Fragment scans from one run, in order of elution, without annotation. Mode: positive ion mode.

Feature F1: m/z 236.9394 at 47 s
197.031	80%
198.939	66%
208.092	100%
210.130	74%
220.813	12%

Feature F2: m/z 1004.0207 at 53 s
415.949	57%
494.358	44%
594.000	26%
600.132	32%
636.036	46%
681.021	35%
681.318	28%
879.065	37%
900.210	47%
904.347	26%
943.974	85%
943.998	42%
944.012	100%
944.520	17%
945.024	38%
945.964	40%
950.812	38%
967.473	41%

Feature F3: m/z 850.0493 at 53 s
159.875	24%
248.929	27%
343.219	26%
352.985	25%
439.980	28%
523.331	25%
523.944	28%
543.964	29%
558.045	25%
583.992	25%
587.826	26%
613.630	25%
696.346	25%
749.131	23%
766.951	25%
808.007	100%
808.986	34%
850.050	44%

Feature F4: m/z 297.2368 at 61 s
92.084	21%
92.894	4%
95.088	30%
111.114	34%
139.081	35%
151.052	5%
156.038	30%
203.998	40%
216.923	26%
239.235	35%
257.246	100%
270.770	33%
278.232	40%

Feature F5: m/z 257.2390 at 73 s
95.084	58%
97.107	75%
103.078	63%
104.083	100%
107.085	71%
111.120	71%
135.115	71%
139.112	83%
167.145	77%
213.929	71%
223.108	78%
223.170	69%
233.078	89%
233.211	80%
236.940	69%
237.118	68%
239.096	83%
247.083	69%

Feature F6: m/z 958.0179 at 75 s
175.031	80%
496.919	100%
525.961	89%
578.340	80%
718.222	93%
732.571	69%
750.832	91%
838.543	67%
847.605	64%
850.986	60%
857.000	51%
866.424	67%
890.064	80%
890.396	51%
895.040	47%
895.666	78%
912.331	44%
955.876	56%

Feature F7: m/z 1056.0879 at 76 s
113.955	37%
114.102	46%
114.140	12%
115.086	38%
138.047	40%
400.975	35%
437.242	17%
501.147	43%
536.498	17%
692.391	16%
873.680	32%
915.665	43%
916.195	37%
924.909	48%
926.610	21%
944.002	100%
944.978	12%
1053.949	22%

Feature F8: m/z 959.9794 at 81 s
417.843	24%
531.021	10%
666.695	23%
695.138	7%
701.070	9%
702.662	33%
705.821	18%
713.966	18%
727.366	25%
838.695	31%
849.257	4%
883.266	21%
900.234	18%
922.205	21%
923.813	8%
947.311	15%
957.981	18%
959.971	100%

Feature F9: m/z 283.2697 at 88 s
97.101	40%
109.100	100%
123.133	57%
171.057	29%
185.887	30%
196.183	37%
225.216	30%
237.002	45%
242.081	43%
243.234	28%
245.010	38%
245.219	43%
248.236	31%
261.246	37%
263.247	24%
265.253	28%
281.171	36%

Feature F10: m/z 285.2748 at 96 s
140.023	100%
158.116	89%
181.153	70%
186.053	73%
225.012	77%
227.097	89%
229.135	70%
240.014	73%
242.028	75%
243.228	80%
243.236	66%
256.950	66%
265.004	68%
266.906	88%
267.160	71%
276.025	79%
280.741	70%
281.181	71%

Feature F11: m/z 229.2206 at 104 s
109.098	100%
139.109	82%
145.954	67%
156.168	60%
187.980	87%
190.933	67%
209.181	67%
212.966	55%
213.086	47%
214.174	51%

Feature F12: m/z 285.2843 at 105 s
97.064	70%
151.005	74%
196.942	86%
211.100	74%
224.098	100%
234.944	81%
241.883	82%
243.228	74%
244.232	26%
246.870	61%
262.009	40%
265.134	91%
265.257	54%
281.849	58%
283.100	91%
283.180	67%
283.264	53%

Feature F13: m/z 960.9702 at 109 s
279.951	77%
342.732	36%
383.966	34%
575.795	50%
612.995	57%
654.057	36%
670.967	49%
681.837	57%
711.872	34%
750.118	54%
777.193	51%
782.490	100%
799.946	34%
897.925	54%
942.032	66%
958.010	50%
958.961	27%
960.975	96%

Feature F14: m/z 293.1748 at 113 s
143.045	100%
235.176	74%
236.022	81%
255.055	68%
269.141	60%
293.171	60%

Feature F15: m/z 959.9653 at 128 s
175.026	17%
295.917	21%
305.059	15%
398.198	16%
464.802	19%
539.540	10%
605.097	17%
662.022	10%
673.873	19%
679.475	19%
690.162	11%
764.611	17%
822.233	17%
845.075	16%
875.240	11%
933.518	12%
945.677	9%
959.963	100%

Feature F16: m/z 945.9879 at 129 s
236.074	15%
328.059	6%
364.953	17%
569.063	7%
572.463	12%
662.678	15%
693.010	7%
693.272	15%
752.011	8%
833.876	11%
895.136	6%
909.995	10%
943.340	12%
943.560	6%
943.988	100%
944.098	8%
944.153	7%
944.343	13%

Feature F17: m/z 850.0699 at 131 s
173.990	26%
205.979	33%
297.933	24%
303.015	26%
340.228	32%
432.957	28%
520.907	31%
528.017	41%
543.962	30%
554.918	28%
561.916	32%
562.369	25%
593.821	35%
594.874	24%
612.142	30%
678.920	33%
695.968	35%
807.997	100%

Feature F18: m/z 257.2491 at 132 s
118.095	48%
125.100	40%
153.128	40%
156.205	54%
179.133	27%
197.182	44%
215.063	39%
219.212	100%
220.210	79%
237.189	47%
238.229	42%
239.154	25%
241.026	34%
255.154	39%
257.247	65%

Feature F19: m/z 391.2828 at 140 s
149.020	100%
279.199	58%
292.054	45%
309.231	30%
331.083	25%
334.892	28%
336.033	22%
349.192	23%
352.843	30%
389.233	25%
389.268	31%
389.347	27%

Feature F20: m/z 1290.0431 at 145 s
318.899	41%
369.032	100%
370.029	46%
371.020	60%
688.960	35%
737.644	38%
803.180	45%
815.853	53%
1042.903	48%
1049.399	36%
1136.928	35%
1160.862	40%
1166.015	46%
1167.116	49%
1221.561	46%
1230.125	32%
1236.954	39%
1290.043	35%

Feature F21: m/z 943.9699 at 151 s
302.312	9%
315.913	80%
365.969	9%
374.809	84%
378.878	29%
593.752	43%
646.834	45%
695.359	70%
727.285	68%
733.482	37%
740.999	75%
788.743	30%
793.474	48%
847.448	75%
855.078	100%
884.201	86%
941.499	84%

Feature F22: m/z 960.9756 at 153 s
291.242	90%
341.779	59%
494.805	67%
496.866	59%
522.998	69%
529.015	82%
545.121	84%
662.503	67%
753.452	92%
785.499	65%
811.907	57%
830.213	65%
859.747	100%
883.870	65%
921.992	59%
957.982	65%
958.961	67%
959.023	82%

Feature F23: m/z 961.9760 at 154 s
311.180	15%
459.752	20%
484.889	15%
491.049	21%
506.082	20%
635.269	27%
655.447	27%
662.800	21%
694.414	36%
730.326	27%
745.975	24%
758.919	16%
759.742	22%
791.333	26%
819.028	18%
943.443	17%
958.000	19%
959.952	100%

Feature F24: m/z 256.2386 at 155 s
119.010	69%
129.087	48%
139.111	94%
159.969	34%
171.041	36%
179.181	54%
183.909	44%
185.985	47%
195.167	58%
198.908	35%
207.114	41%
213.019	42%
215.200	54%
219.207	58%
235.042	54%
237.152	39%
237.221	100%
239.161	52%

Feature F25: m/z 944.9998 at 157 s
371.070	29%
458.660	37%
480.216	31%
509.932	55%
540.914	46%
544.280	31%
555.120	31%
559.259	31%
566.692	58%
603.340	38%
627.368	30%
699.738	33%
701.766	58%
724.262	29%
863.679	40%
887.448	48%
890.765	32%
944.994	100%

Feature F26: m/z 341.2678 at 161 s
159.936	6%
164.070	35%
275.057	49%
284.290	47%
295.233	38%
299.189	27%
300.250	27%
301.154	51%
339.039	23%
341.270	100%

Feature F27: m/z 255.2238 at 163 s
91.054	80%
115.084	73%
125.095	63%
137.134	100%
149.130	34%
163.159	59%
185.158	83%
199.076	58%
203.180	41%
207.108	58%
213.184	59%
219.136	61%
219.210	98%
220.121	51%
226.183	56%
237.213	68%
238.149	66%
238.217	47%

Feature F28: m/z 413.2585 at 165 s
127.035	39%
167.012	19%
173.984	22%
177.160	40%
277.207	47%
282.036	26%
315.305	25%
328.152	42%
331.220	33%
338.131	26%
354.229	31%
372.259	40%
373.181	32%
380.681	33%
388.221	39%
389.225	29%
394.192	29%
413.262	100%

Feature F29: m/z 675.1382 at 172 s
134.950	19%
163.988	17%
180.099	14%
253.988	16%
281.004	16%
284.025	16%
291.075	15%
314.711	14%
329.719	15%
351.047	16%
369.034	100%
370.039	15%
371.029	28%
436.796	16%
450.948	24%
452.174	19%
504.061	18%
552.764	17%

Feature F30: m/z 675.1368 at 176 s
188.056	22%
277.956	18%
298.005	26%
303.986	22%
313.991	19%
315.983	26%
349.014	21%
364.805	22%
369.028	100%
370.043	18%
371.034	40%
372.028	20%
372.109	33%
441.233	22%
505.209	20%
510.794	24%
586.201	26%
595.441	18%

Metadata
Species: Homo sapiens
Acquired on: maXis
Preparation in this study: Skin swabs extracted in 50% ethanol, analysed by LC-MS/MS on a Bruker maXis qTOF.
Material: facial skin swab
Time: day 5
Study: 3D molecular analysis of skin surface Time Course -man-Face. MS/MS Data
